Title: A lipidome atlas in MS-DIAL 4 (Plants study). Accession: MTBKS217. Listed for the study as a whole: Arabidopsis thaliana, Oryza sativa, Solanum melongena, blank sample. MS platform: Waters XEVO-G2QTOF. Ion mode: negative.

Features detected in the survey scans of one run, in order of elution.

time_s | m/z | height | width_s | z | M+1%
489 | 112.998 | 2.8e2 | 2 | - | -
489 | 150.071 | 2.4e2 | 5 | - | -
490 | 937.550 | 5.4e2 | 2 | - | -
490 | 142.882 | 4.1e2 | 2 | - | -
490 | 938.537 | 3.7e2 | 5 | - | -
490 | 971.794 | 5.3e2 | 2 | - | -
490 | 972.797 | 7.2e2 | 1 | - | -
490 | 148.049 | 2.9e2 | 2 | - | -
491 | 693.459 | 6.0e2 | 2 | - | -
491 | 255.823 | 2.9e2 | 5 | - | -
491 | 734.453 | 2.7e2 | 1 | - | -
491 | 758.455 | 2.5e2 | 1 | - | -
491 | 106.040 | 3.7e2 | 3 | - | -
491 | 125.036 | 2.5e2 | 8 | - | -
491 | 231.934 | 4.2e2 | 3 | - | -
492 | 673.484 | 3.2e2 | 3 | - | -
492 | 137.009 | 3.6e2 | 3 | - | -
492 | 377.271 | 2.9e2 | 2 | - | -
492 | 161.889 | 2.7e2 | 2 | - | -
493 | 148.054 | 3.4e2 | 4 | - | -
493 | 144.923 | 3.3e2 | 3 | - | -
493 | 144.880 | 4.9e2 | 6 | - | -
493 | 134.038 | 3.3e2 | 6 | - | -
493 | 150.067 | 3.0e2 | 3 | - | -
493 | 670.453 | 4.2e2 | 12 | - | -
493 | 110.038 | 3.4e2 | 2 | - | -
493 | 127.049 | 3.1e2 | 1 | - | -
494 | 123.055 | 2.8e2 | 3 | - | -
494 | 125.037 | 2.6e2 | 2 | - | -
494 | 197.810 | 4.7e2 | 5 | - | -
494 | 125.034 | 3.9e2 | 2 | - | -
494 | 148.056 | 2.5e2 | 2 | - | -
494 | 226.899 | 2.9e2 | 2 | - | -
495 | 937.534 | 5.8e2 | 3 | - | -
495 | 939.527 | 3.4e2 | 2 | - | -
495 | 136.050 | 3.3e2 | 2 | - | -
495 | 106.042 | 5.7e2 | 2 | - | -
495 | 694.452 | 3.4e2 | 5 | - | -
496 | 794.605 | 2.9e2 | 3 | - | -
496 | 150.067 | 2.8e2 | 3 | - | -
496 | 159.977 | 5.1e2 | 4 | - | -
497 | 101.935 | 5.7e2 | 2 | - | -
497 | 672.466 | 5.3e2 | 4 | - | -
497 | 231.931 | 3.4e2 | 2 | - | -
497 | 245.948 | 3.1e2 | 2 | - | -
497 | 136.055 | 2.6e2 | 3 | - | -
497 | 698.488 | 2.5e2 | 2 | - | -
497 | 106.040 | 5.5e2 | 4 | - | -
497 | 187.943 | 5.1e2 | 5 | - | -
498 | 219.844 | 3.5e2 | 4 | - | -
498 | 102.933 | 3.2e2 | 3 | - | -
498 | 107.025 | 3.2e2 | 2 | - | -
498 | 485.282 | 2.8e2 | 2 | - | -
498 | 1121.882 | 2.7e2 | 2 | - | -
498 | 134.036 | 4.6e2 | 2 | - | -
498 | 121.041 | 2.9e2 | 2 | - | -
498 | 231.934 | 3.2e2 | 4 | - | -
498 | 137.011 | 3.2e2 | 2 | - | -
498 | 125.035 | 3.1e2 | 3 | - | -
499 | 123.053 | 3.6e2 | 2 | - | -
499 | 197.808 | 3.7e2 | 6 | - | -
499 | 673.480 | 3.6e2 | 5 | - | -
499 | 196.884 | 2.8e2 | 2 | - | -
499 | 157.930 | 2.6e2 | 3 | - | -
500 | 124.053 | 6.0e2 | 3 | - | -
500 | 985.810 | 5.6e2 | 4 | - | -
500 | 952.502 | 4.1e2 | 2 | - | -
500 | 144.883 | 4.0e2 | 6 | - | -
500 | 112.987 | 3.7e2 | 2 | - | -
500 | 146.965 | 3.1e2 | 7 | - | -
500 | 219.847 | 4.3e2 | 3 | - | -
500 | 1122.873 | 2.9e2 | 2 | - | -
501 | 377.273 | 2.7e2 | 4 | - | -
501 | 257.825 | 4.0e2 | 3 | - | -
501 | 110.039 | 3.8e2 | 3 | - | -
501 | 938.549 | 6.7e2 | 2 | - | -
501 | 939.531 | 2.5e2 | 3 | - | -
501 | 231.935 | 4.6e2 | 2 | - | -
501 | 691.427 | 2.5e2 | 4 | - | -
502 | 195.812 | 3.1e2 | 11 | - | -
502 | 201.942 | 3.0e2 | 2 | - | -
502 | 144.886 | 4.7e2 | 2 | - | -
502 | 197.806 | 5.3e2 | 5 | - | -
502 | 694.458 | 3.3e2 | 1 | - | -
502 | 148.052 | 3.2e2 | 3 | - | -
502 | 756.444 | 2.9e2 | 3 | - | -
502 | 259.811 | 3.1e2 | 2 | - | -
502 | 156.982 | 2.6e2 | 7 | - | -
503 | 672.470 | 7.0e2 | 3 | - | -
503 | 144.879 | 5.3e2 | 2 | - | -
503 | 122.038 | 2.5e2 | 2 | - | -
503 | 102.932 | 2.7e2 | 1 | - | -
503 | 110.044 | 3.1e2 | 3 | - | -
504 | 699.503 | 3.3e2 | 2 | - | -
504 | 694.446 | 3.0e2 | 2 | - | -
504 | 106.043 | 5.3e2 | 1 | - | -
504 | 127.050 | 3.4e2 | 1 | - | -
504 | 255.824 | 3.3e2 | 2 | - | -
504 | 144.922 | 2.8e2 | 3 | - | -
504 | 146.962 | 2.6e2 | 2 | - | -
504 | 195.810 | 2.5e2 | 2 | - | -
505 | 144.882 | 5.2e2 | 2 | - | -
505 | 136.053 | 3.0e2 | 3 | - | -
505 | 112.987 | 3.2e2 | 1 | - | -
505 | 107.023 | 2.6e2 | 1 | - | -
505 | 146.967 | 3.5e2 | 3 | - | -
505 | 162.895 | 2.7e2 | 2 | - | -
505 | 697.481 | 6.3e2 | 5 | - | -
505 | 142.882 | 6.0e2 | 4 | - | -
505 | 197.811 | 4.3e2 | 4 | - | -
505 | 219.848 | 3.2e2 | 4 | - | -
505 | 781.756 | 2.9e2 | 2 | - | -
506 | 124.051 | 6.2e2 | 5 | - | -
506 | 696.463 | 3.8e2 | 3 | - | -
506 | 231.932 | 3.6e2 | 4 | - | -
506 | 696.474 | 4.6e2 | 4 | - | -
506 | 150.066 | 3.0e2 | 3 | - | -
506 | 997.824 | 2.5e2 | 1 | - | -
506 | 123.054 | 3.9e2 | 3 | - | -
507 | 134.033 | 3.4e2 | 2 | - | -
507 | 985.816 | 3.1e2 | 2 | - | -
507 | 257.823 | 3.7e2 | 2 | - | -
507 | 320.717 | 3.6e2 | 1 | - | -
507 | 698.467 | 2.5e2 | 3 | - | -
507 | 156.981 | 3.2e2 | 2 | - | -
507 | 255.820 | 3.2e2 | 4 | - | -
507 | 673.474 | 3.1e2 | 5 | 1 | 53
508 | 132.057 | 3.1e2 | 3 | - | -
508 | 107.026 | 2.6e2 | 3 | - | -
508 | 322.718 | 2.6e2 | 2 | - | -
508 | 219.844 | 2.7e2 | 2 | - | -
509 | 123.058 | 4.6e2 | 2 | - | -
509 | 137.010 | 2.8e2 | 4 | - | -
509 | 102.932 | 3.2e2 | 4 | - | -
509 | 243.951 | 2.4e2 | 3 | - | -
509 | 937.529 | 3.5e2 | 1 | - | -
509 | 257.818 | 3.6e2 | 2 | - | -
509 | 195.810 | 2.8e2 | 2 | - | -
510 | 697.477 | 4.5e2 | 4 | - | -
510 | 219.847 | 2.7e2 | 6 | - | -
510 | 112.998 | 6.7e2 | 1 | - | -
510 | 245.947 | 3.3e2 | 3 | - | -
511 | 696.466 | 3.8e2 | 1 | - | -
511 | 125.035 | 2.7e2 | 3 | - | -
511 | 231.932 | 5.8e2 | 3 | - | -
511 | 937.546 | 5.6e2 | 3 | - | -
511 | 938.534 | 3.2e2 | 1 | - | -
511 | 127.052 | 2.5e2 | 6 | - | -
512 | 257.822 | 3.1e2 | 2 | - | -
512 | 999.828 | 3.7e2 | 2 | - | -
512 | 195.815 | 3.0e2 | 3 | - | -
512 | 136.052 | 3.6e2 | 4 | - | -
512 | 1021.828 | 2.6e2 | 3 | - | -
513 | 144.923 | 4.7e2 | 3 | - | -
513 | 1000.831 | 3.7e2 | 5 | - | -
513 | 694.459 | 3.0e2 | 3 | - | -
513 | 670.454 | 2.8e2 | 2 | - | -
513 | 673.468 | 2.6e2 | 3 | - | -
513 | 123.056 | 3.8e2 | 8 | - | -
513 | 150.069 | 2.8e2 | 2 | - | -
513 | 729.422 | 2.5e2 | 2 | - | -
513 | 197.812 | 2.5e2 | 1 | - | -
513 | 231.931 | 5.4e2 | 3 | - | -
513 | 999.811 | 4.9e2 | 2 | - | -
513 | 142.883 | 3.0e2 | 4 | - | -
513 | 938.539 | 2.8e2 | 4 | - | -
513 | 201.955 | 2.6e2 | 3 | - | -
514 | 152.047 | 2.8e2 | 2 | - | -
514 | 938.553 | 2.6e2 | 2 | - | -
515 | 257.818 | 2.9e2 | 2 | - | -
515 | 780.461 | 2.5e2 | 1 | - | -
515 | 245.947 | 3.2e2 | 1 | - | -
515 | 144.883 | 4.5e2 | 8 | - | -
515 | 737.442 | 2.6e2 | 2 | - | -
516 | 160.976 | 2.8e2 | 2 | - | -
516 | 124.053 | 3.6e2 | 4 | - | -
516 | 162.894 | 3.4e2 | 2 | - | -
516 | 134.037 | 2.5e2 | 5 | - | -
516 | 123.055 | 3.6e2 | 6 | - | -
516 | 190.885 | 2.5e2 | 1 | - | -
517 | 148.051 | 4.0e2 | 5 | - | -
517 | 127.049 | 2.6e2 | 2 | - | -
517 | 485.279 | 3.1e2 | 4 | - | -
517 | 106.040 | 4.0e2 | 12 | - | -
517 | 136.051 | 3.5e2 | 3 | - | -
517 | 137.034 | 3.1e2 | 6 | - | -
517 | 146.967 | 3.0e2 | 2 | - | -
517 | 156.980 | 3.0e2 | 1 | - | -
518 | 691.436 | 3.2e2 | 5 | - | -
518 | 127.052 | 3.2e2 | 3 | - | -
518 | 110.038 | 5.0e2 | 3 | - | -
518 | 694.460 | 2.6e2 | 4 | - | -
519 | 124.050 | 5.3e2 | 2 | - | -
519 | 670.460 | 3.2e2 | 2 | - | -
519 | 672.470 | 4.8e2 | 8 | - | -
519 | 197.809 | 4.5e2 | 4 | - | -
519 | 733.446 | 2.5e2 | 2 | - | -
520 | 159.978 | 6.2e2 | 4 | - | -
520 | 101.934 | 5.6e2 | 9 | - | -
520 | 257.816 | 4.2e2 | 3 | - | -
520 | 219.843 | 3.7e2 | 6 | - | -
521 | 937.526 | 5.2e2 | 2 | - | -
521 | 938.530 | 5.0e2 | 2 | 1 | 49
521 | 951.511 | 3.9e2 | 2 | - | -
521 | 134.036 | 3.8e2 | 2 | - | -
521 | 793.388 | 3.1e2 | 1 | - | -
521 | 144.921 | 2.6e2 | 9 | - | -
521 | 696.475 | 5.6e2 | 5 | - | -
521 | 673.484 | 2.8e2 | 2 | - | -
521 | 187.942 | 2.8e2 | 5 | - | -
522 | 156.983 | 2.5e2 | 2 | - | -
522 | 146.967 | 2.8e2 | 4 | - | -
522 | 694.446 | 2.8e2 | 2 | - | -
523 | 195.810 | 3.5e2 | 3 | - | -
523 | 150.064 | 2.8e2 | 2 | - | -
523 | 697.483 | 5.4e2 | 8 | - | -
523 | 231.933 | 4.5e2 | 9 | - | -
523 | 124.051 | 4.3e2 | 7 | - | -
524 | 672.472 | 4.3e2 | 3 | - | -
524 | 142.879 | 3.6e2 | 2 | - | -
524 | 159.977 | 5.3e2 | 8 | - | -
524 | 937.537 | 4.4e2 | 3 | 1 | 41
524 | 261.895 | 3.0e2 | 2 | - | -
525 | 110.035 | 3.5e2 | 3 | - | -
525 | 150.068 | 4.5e2 | 2 | - | -
525 | 197.810 | 3.7e2 | 5 | - | -
525 | 137.009 | 2.8e2 | 6 | - | -
525 | 121.041 | 2.6e2 | 2 | - | -
525 | 245.949 | 2.9e2 | 2 | - | -
526 | 162.893 | 2.7e2 | 10 | - | -
526 | 670.455 | 2.5e2 | 5 | - | -
526 | 691.442 | 4.3e2 | 4 | - | -
526 | 101.932 | 3.6e2 | 3 | - | -
526 | 156.980 | 3.2e2 | 1 | - | -
526 | 139.052 | 3.0e2 | 2 | - | -
526 | 130.042 | 3.3e2 | 1 | - | -
526 | 136.051 | 4.3e2 | 11 | - | -
526 | 258.902 | 2.9e2 | 2 | - | -
527 | 127.049 | 2.8e2 | 2 | - | -
527 | 120.058 | 2.6e2 | 3 | - | -
527 | 693.454 | 4.6e2 | 2 | - | -
527 | 673.474 | 2.8e2 | 1 | - | -
527 | 245.945 | 2.6e2 | 2 | - | -
527 | 255.821 | 2.7e2 | 2 | - | -
528 | 672.465 | 6.0e2 | 2 | - | -
528 | 696.475 | 5.3e2 | 2 | - | -
528 | 142.882 | 4.8e2 | 2 | - | -
529 | 148.048 | 2.6e2 | 2 | - | -
529 | 255.823 | 3.2e2 | 2 | - | -
529 | 110.038 | 2.7e2 | 5 | - | -
529 | 231.933 | 5.6e2 | 2 | - | -
529 | 144.885 | 4.8e2 | 1 | - | -
529 | 673.489 | 2.9e2 | 2 | - | -
529 | 134.040 | 3.6e2 | 2 | - | -
530 | 322.715 | 3.8e2 | 2 | - | -
530 | 937.532 | 2.5e2 | 4 | 1 | 85
530 | 697.478 | 4.3e2 | 2 | - | -
530 | 670.448 | 2.8e2 | 2 | - | -
530 | 161.893 | 2.6e2 | 2 | - | -
531 | 197.808 | 4.3e2 | 2 | - | -
531 | 146.964 | 2.9e2 | 2 | - | -
531 | 150.065 | 4.2e2 | 2 | - | -
531 | 197.810 | 3.0e2 | 5 | - | -
531 | 697.485 | 3.4e2 | 3 | - | -
532 | 159.973 | 4.4e2 | 2 | - | -
532 | 219.846 | 4.2e2 | 11 | - | -
532 | 137.034 | 3.7e2 | 4 | - | -
532 | 130.042 | 2.9e2 | 1 | - | -
532 | 112.987 | 2.7e2 | 3 | - | -
532 | 137.008 | 2.8e2 | 1 | - | -
532 | 195.809 | 2.8e2 | 3 | - | -
532 | 696.465 | 6.5e2 | 3 | - | -
532 | 106.041 | 5.7e2 | 2 | - | -
532 | 187.941 | 5.2e2 | 4 | - | -
532 | 136.049 | 4.1e2 | 2 | - | -
532 | 245.951 | 3.4e2 | 3 | - | -
532 | 134.891 | 2.7e2 | 1 | - | -
532 | 110.035 | 3.0e2 | 3 | - | -
533 | 938.527 | 3.2e2 | 2 | - | -
533 | 146.967 | 4.2e2 | 2 | - | -
533 | 101.934 | 3.8e2 | 5 | - | -
533 | 127.051 | 3.6e2 | 3 | - | -
533 | 200.859 | 3.2e2 | 3 | - | -
533 | 150.069 | 2.9e2 | 2 | - | -
533 | 694.453 | 2.8e2 | 3 | - | -
534 | 255.826 | 4.2e2 | 2 | - | -
534 | 124.052 | 5.1e2 | 4 | - | -
534 | 130.993 | 3.2e2 | 3 | - | -
534 | 672.465 | 6.5e2 | 2 | - | -
534 | 144.881 | 3.8e2 | 4 | - | -
535 | 119.946 | 2.5e2 | 4 | - | -
535 | 696.460 | 5.1e2 | 2 | - | -
535 | 136.053 | 4.5e2 | 4 | - | -
535 | 322.718 | 3.8e2 | 2 | - | -
535 | 148.053 | 3.7e2 | 2 | - | -
535 | 125.035 | 3.0e2 | 2 | - | -
536 | 808.774 | 2.8e2 | 2 | - | -
536 | 159.977 | 6.6e2 | 3 | - | -
536 | 134.035 | 3.8e2 | 5 | - | -
536 | 110.036 | 2.7e2 | 2 | - | -
537 | 144.921 | 4.6e2 | 2 | - | -
537 | 182.835 | 3.8e2 | 2 | - | -
537 | 150.068 | 3.1e2 | 1 | - | -
537 | 127.046 | 2.8e2 | 2 | - | -
537 | 697.476 | 3.6e2 | 8 | - | -
537 | 231.936 | 3.1e2 | 2 | - | -
537 | 201.954 | 3.0e2 | 2 | - | -
538 | 102.933 | 4.1e2 | 4 | - | -
538 | 112.999 | 3.8e2 | 4 | - | -
538 | 693.450 | 6.2e2 | 9 | - | -
538 | 696.467 | 5.5e2 | 3 | - | -
538 | 245.947 | 2.7e2 | 6 | - | -
538 | 144.876 | 4.3e2 | 3 | - | -
539 | 144.883 | 5.8e2 | 3 | - | -
539 | 231.931 | 3.1e2 | 1 | - | -
539 | 158.890 | 2.5e2 | 2 | - | -
539 | 136.051 | 4.1e2 | 8 | - | -
539 | 146.879 | 3.2e2 | 1 | - | -
539 | 123.056 | 4.2e2 | 4 | - | -
540 | 142.883 | 5.2e2 | 7 | - | -
540 | 124.056 | 3.1e2 | 4 | - | -
540 | 729.421 | 3.1e2 | 2 | - | -
540 | 485.277 | 3.0e2 | 3 | - | -
540 | 130.042 | 2.5e2 | 3 | - | -
540 | 125.038 | 3.1e2 | 2 | - | -
540 | 199.802 | 2.6e2 | 3 | - | -
540 | 673.479 | 3.3e2 | 3 | - | -
540 | 257.817 | 2.9e2 | 3 | - | -
540 | 185.912 | 2.8e2 | 3 | - | -
541 | 197.806 | 4.2e2 | 2 | - | -
541 | 696.484 | 3.6e2 | 2 | - | -
541 | 219.844 | 3.5e2 | 2 | - | -
541 | 243.893 | 3.2e2 | 2 | - | -
541 | 672.467 | 5.1e2 | 10 | - | -
541 | 195.812 | 3.7e2 | 2 | - | -
542 | 124.046 | 4.6e2 | 1 | - | -
542 | 937.546 | 2.6e2 | 4 | - | -
542 | 937.530 | 4.9e2 | 3 | 1 | 77
542 | 146.967 | 2.6e2 | 6 | - | -
543 | 144.921 | 3.1e2 | 3 | - | -
543 | 120.056 | 3.0e2 | 2 | - | -
543 | 127.052 | 5.6e2 | 2 | - | -
544 | 485.282 | 3.4e2 | 2 | - | -
544 | 148.053 | 2.6e2 | 3 | - | -
544 | 112.997 | 2.6e2 | 2 | - | -
545 | 698.486 | 2.6e2 | 1 | - | -
545 | 159.976 | 5.3e2 | 8 | - | -
545 | 485.272 | 2.8e2 | 2 | - | -
545 | 669.455 | 7.0e2 | 6 | - | -
545 | 144.881 | 4.3e2 | 6 | - | -
545 | 672.474 | 3.7e2 | 3 | - | -
545 | 219.842 | 3.2e2 | 2 | - | -
545 | 697.478 | 4.0e2 | 3 | - | -
546 | 110.035 | 3.9e2 | 2 | - | -
546 | 142.883 | 2.9e2 | 4 | - | -
546 | 322.711 | 2.9e2 | 2 | - | -
546 | 159.979 | 4.8e2 | 4 | - | -
546 | 257.820 | 3.2e2 | 1 | - | -
546 | 101.931 | 3.0e2 | 2 | - | -
546 | 197.812 | 3.1e2 | 2 | - | -
546 | 320.717 | 2.5e2 | 2 | - | -
547 | 124.052 | 5.4e2 | 10 | - | -
547 | 187.941 | 4.6e2 | 3 | - | -
547 | 937.532 | 3.6e2 | 2 | - | -
547 | 231.930 | 4.5e2 | 4 | - | -
547 | 257.817 | 2.6e2 | 3 | - | -
547 | 106.042 | 5.3e2 | 4 | - | -
547 | 197.807 | 4.6e2 | 4 | - | -
547 | 673.475 | 2.9e2 | 1 | - | -
548 | 156.891 | 3.1e2 | 2 | - | -
548 | 485.293 | 3.1e2 | 1 | - | -
548 | 697.468 | 4.9e2 | 2 | - | -
548 | 322.718 | 2.6e2 | 4 | - | -
548 | 951.526 | 2.7e2 | 2 | - | -
548 | 134.038 | 2.6e2 | 3 | - | -
549 | 124.049 | 6.6e2 | 2 | - | -
549 | 107.028 | 3.3e2 | 2 | - | -
549 | 221.847 | 3.2e2 | 2 | - | -
549 | 122.037 | 2.6e2 | 3 | - | -
550 | 696.469 | 4.7e2 | 3 | - | -
550 | 137.033 | 4.0e2 | 2 | - | -
550 | 377.275 | 2.5e2 | 3 | - | -
550 | 224.898 | 2.4e2 | 2 | - | -
550 | 182.837 | 3.1e2 | 2 | - | -
550 | 146.967 | 3.0e2 | 3 | - | -
551 | 937.535 | 4.3e2 | 3 | - | -
551 | 101.934 | 4.2e2 | 7 | - | -
551 | 144.923 | 3.8e2 | 2 | - | -
551 | 136.053 | 3.4e2 | 3 | - | -
551 | 200.858 | 3.5e2 | 2 | - | -
551 | 130.994 | 3.1e2 | 4 | - | -
551 | 485.283 | 2.6e2 | 2 | - | -
551 | 219.846 | 3.1e2 | 4 | - | -
551 | 199.806 | 2.5e2 | 5 | - | -
552 | 673.482 | 3.7e2 | 5 | - | -
552 | 112.983 | 2.8e2 | 2 | - | -
552 | 734.485 | 3.1e2 | 1 | - | -
552 | 691.424 | 3.2e2 | 4 | - | -
553 | 197.808 | 5.3e2 | 4 | - | -
553 | 670.454 | 4.3e2 | 8 | - | -
